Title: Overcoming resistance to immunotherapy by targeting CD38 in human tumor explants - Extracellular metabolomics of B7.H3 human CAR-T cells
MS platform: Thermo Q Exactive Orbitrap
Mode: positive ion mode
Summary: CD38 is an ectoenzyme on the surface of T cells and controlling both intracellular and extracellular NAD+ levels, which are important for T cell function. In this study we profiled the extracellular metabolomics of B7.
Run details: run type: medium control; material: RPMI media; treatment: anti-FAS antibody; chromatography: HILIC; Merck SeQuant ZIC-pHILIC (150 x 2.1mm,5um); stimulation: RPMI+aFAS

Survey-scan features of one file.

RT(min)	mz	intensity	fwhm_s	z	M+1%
8.64	100.112	3.9e5	18	-	-
8.66	301.075	2.3e6	10	-	-
8.66	315.088	7.0e5	10	-	-
8.66	368.136	6.1e5	13	-	-
8.66	574.196	4.4e5	8	-	-
8.66	147.040	4.3e5	10	-	-
8.66	192.051	4.0e5	16	-	-
8.68	156.029	1.7e6	17	-	-
8.68	263.087	1.3e6	11	-	-
8.68	191.103	1.1e6	11	-	-
8.68	333.099	7.6e5	9	-	-
8.68	341.059	5.7e5	8	-	-
8.68	238.092	3.7e5	17	-	-
8.72	351.158	1.7e6	14	-	-
8.73	299.135	7.8e5	14	-	-
8.73	184.133	5.5e5	10	-	-
8.73	142.086	5.4e5	21	-	-
8.73	275.095	4.2e5	11	-	-
8.73	143.034	3.6e5	11	-	-
8.75	144.102	3.2e6	11	-	-
8.75	448.051	3.0e6	19	-	-
8.75	200.165	2.7e6	11	1	15
8.75	104.118	1.2e6	7	-	-
8.75	237.108	9.8e5	8	-	-
8.75	293.160	8.7e5	19	-	-
8.75	160.043	7.6e5	26	-	-
8.75	140.034	4.0e5	6	-	-
8.75	236.077	4.0e5	16	-	-
8.75	148.114	3.6e5	6	-	-
8.77	219.134	2.3e6	13	-	-
8.77	85.028	1.6e6	23	-	-
8.77	104.095	7.7e5	16	-	-
8.77	234.149	4.9e5	11	-	-
8.77	328.114	3.1e5	8	-	-
8.79	104.100	8.7e5	10	-	-
8.79	183.077	4.8e5	8	-	-
8.81	105.104	3.0e6	14	-	-
8.81	133.074	2.7e6	7	-	-
8.81	285.047	2.0e6	18	-	-
8.81	393.051	2.0e6	18	-	-
8.81	442.060	1.8e6	18	-	-
8.81	177.044	1.8e6	19	-	-
8.81	150.058	1.8e6	37	-	-
8.81	179.041	1.6e6	18	-	-
8.81	495.063	1.3e6	18	-	-
8.81	554.056	1.3e6	14	-	-
8.81	660.064	1.2e6	15	-	-
8.81	304.046	9.9e5	11	-	-
8.81	607.060	9.9e5	15	-	-
8.81	552.060	9.3e5	13	-	-
8.81	242.284	8.8e5	23	-	-
8.81	505.049	7.4e5	16	-	-
8.81	181.038	6.8e5	17	-	-
8.81	383.116	5.6e5	6	-	-
8.81	556.053	4.1e5	9	-	-
8.83	156.069	3.2e6	14	-	-
8.83	282.064	3.2e6	10	-	-
8.83	336.053	2.8e6	17	-	-
8.83	391.054	1.9e6	16	-	-
8.83	503.052	1.7e6	18	-	-
8.83	605.064	1.6e6	11	-	-
8.83	287.044	1.3e6	17	-	-
8.83	389.056	8.6e5	19	-	-
8.83	385.136	7.3e5	10	-	-
8.83	133.032	7.2e5	15	-	-
8.83	603.066	7.2e5	17	-	-
8.83	189.985	6.7e5	8	-	-
8.83	79.007	5.9e5	14	-	-
8.83	259.140	5.7e5	6	-	-
8.83	289.041	5.2e5	9	-	-
8.83	143.082	4.9e5	7	-	-
8.83	79.006	4.7e5	13	-	-
8.83	243.184	4.3e5	8	-	-
8.85	310.113	3.3e6	11	-	-
8.85	332.095	2.5e6	10	-	-
8.85	156.066	2.1e6	8	-	-
8.85	137.046	1.5e6	25	-	-
8.85	292.103	1.5e6	16	-	-
8.85	721.055	1.2e6	18	-	-
8.85	488.178	8.7e5	16	-	-
8.85	344.042	6.7e5	8	-	-
8.85	192.102	6.5e5	13	-	-
8.85	79.229	6.3e5	18	-	-
8.85	79.228	5.2e5	16	-	-
8.87	707.076	2.1e6	19	-	-
8.87	104.136	1.9e6	8	-	-
8.87	82.053	1.4e6	13	-	-
8.87	104.113	1.4e6	6	-	-
8.87	104.113	1.3e6	16	-	-
8.87	78.067	1.0e6	10	-	-
8.87	236.998	8.6e5	7	-	-
8.87	117.075	7.4e5	14	-	-
8.87	609.058	6.4e5	16	-	-
8.87	124.040	6.3e5	32	-	-
8.89	178.086	2.1e6	25	-	-
8.89	93.045	1.9e6	14	-	-
8.89	291.160	1.8e6	17	-	-
8.89	450.048	1.5e6	18	-	-
8.89	200.041	1.2e6	9	-	-
8.89	132.093	1.2e6	11	-	-
8.89	283.050	1.1e6	19	-	-
8.89	194.081	1.1e6	14	-	-
8.89	658.066	9.5e5	13	-	-
8.89	662.061	7.1e5	17	-	-
8.89	258.156	6.1e5	23	-	-
8.91	140.082	3.2e6	10	-	-
8.91	318.130	2.6e6	17	-	-
8.91	187.069	1.8e6	14	-	-
8.91	107.066	1.8e6	9	-	-
8.91	111.068	1.7e6	14	-	-
8.91	342.044	1.7e6	19	-	-
8.91	133.083	1.6e6	10	-	-
8.91	163.098	1.5e6	13	-	-
8.91	121.063	1.2e6	8	-	-
8.91	395.047	1.0e6	15	-	-
8.91	204.098	9.1e5	10	-	-
8.91	194.033	8.8e5	9	-	-
8.91	109.029	5.6e5	24	-	-
8.91	79.450	4.9e5	13	-	-
8.91	79.673	3.2e5	13	-	-
8.93	446.159	2.6e6	9	-	-
8.93	156.088	1.6e6	9	-	-
8.93	220.118	1.2e6	13	-	-
8.93	115.050	1.2e6	10	-	-
8.93	184.073	1.1e6	9	-	-
8.93	138.066	1.1e6	14	-	-
8.93	181.097	1.0e6	9	-	-
8.93	139.050	9.6e5	14	-	-
8.93	266.109	7.8e5	16	-	-
8.93	110.060	7.6e5	15	-	-
8.93	199.101	6.6e5	16	-	-
8.94	233.077	3.4e6	15	-	-
8.94	166.087	3.3e6	26	-	-
8.94	196.064	3.1e6	14	-	-
8.94	156.086	2.9e6	14	-	-
8.94	112.087	2.5e6	16	-	-
8.94	188.128	9.0e5	11	-	-
8.94	125.000	8.8e5	14	-	-
8.94	215.066	8.1e5	11	-	-
8.94	259.107	7.6e5	13	-	-
8.94	91.736	4.4e5	10	-	-
8.96	320.115	2.9e6	9	-	-
8.96	202.108	2.7e6	14	-	-
8.96	81.045	1.5e6	13	-	-
8.96	263.146	1.2e6	8	-	-
8.96	280.092	8.5e5	6	-	-
8.96	453.161	8.0e5	7	-	-
8.96	308.115	7.8e5	7	-	-
8.96	190.108	7.8e5	22	-	-
8.96	111.044	7.1e5	11	-	-
8.96	212.103	6.3e5	15	-	-
8.96	216.087	6.1e5	19	-	-
8.96	72.056	5.9e5	11	-	-
8.96	445.163	5.8e5	6	-	-
8.96	156.101	4.6e5	8	-	-
8.96	117.082	4.6e5	7	-	-
8.96	230.102	4.4e5	15	-	-
8.98	196.097	2.9e6	13	-	-
8.98	132.083	2.1e6	15	-	-
8.98	132.036	1.9e6	7	-	-
8.98	184.097	1.1e6	14	-	-
8.98	319.118	1.1e6	6	-	-
8.98	130.087	1.0e6	30	-	-
8.98	179.037	9.6e5	14	-	-
8.98	97.029	9.5e5	21	-	-
8.98	499.182	9.1e5	8	-	-
8.98	255.059	7.9e5	8	-	-
8.98	129.070	7.0e5	14	-	-
8.98	143.082	5.7e5	13	-	-
8.98	117.076	4.6e5	10	-	-
9.00	259.091	6.1e5	9	-	-
9.02	500.179	3.0e6	9	1	17
9.02	318.080	9.6e5	9	-	-
9.02	188.092	9.3e5	18	-	-
9.02	371.134	7.3e5	10	-	-
9.02	130.063	7.2e5	9	-	-
9.04	133.063	2.5e6	5	-	-
9.04	174.076	1.8e6	15	-	-
9.04	458.168	9.6e5	9	-	-
9.04	172.097	8.2e5	23	-	-
9.04	230.096	8.1e5	15	-	-
9.04	198.113	4.2e5	10	-	-
9.04	168.066	4.1e5	10	-	-
9.04	202.083	4.0e5	11	-	-
9.06	372.131	3.0e6	11	-	-
9.06	377.086	2.9e6	9	-	-
9.06	296.098	2.2e6	15	-	-
9.06	275.088	1.4e6	14	-	-
9.06	237.108	1.4e6	11	-	-
9.06	184.108	1.2e6	14	-	-
9.06	235.079	7.3e5	9	-	-
9.06	393.060	6.7e5	8	-	-
9.06	211.119	6.5e5	13	-	-
9.06	367.038	6.3e5	8	-	-
9.06	225.087	5.9e5	11	-	-
9.06	497.179	5.5e5	6	-	-
9.06	129.073	5.3e5	10	-	-
9.06	232.118	4.9e5	13	-	-
9.06	220.108	4.8e5	14	-	-
9.06	234.097	4.8e5	11	-	-
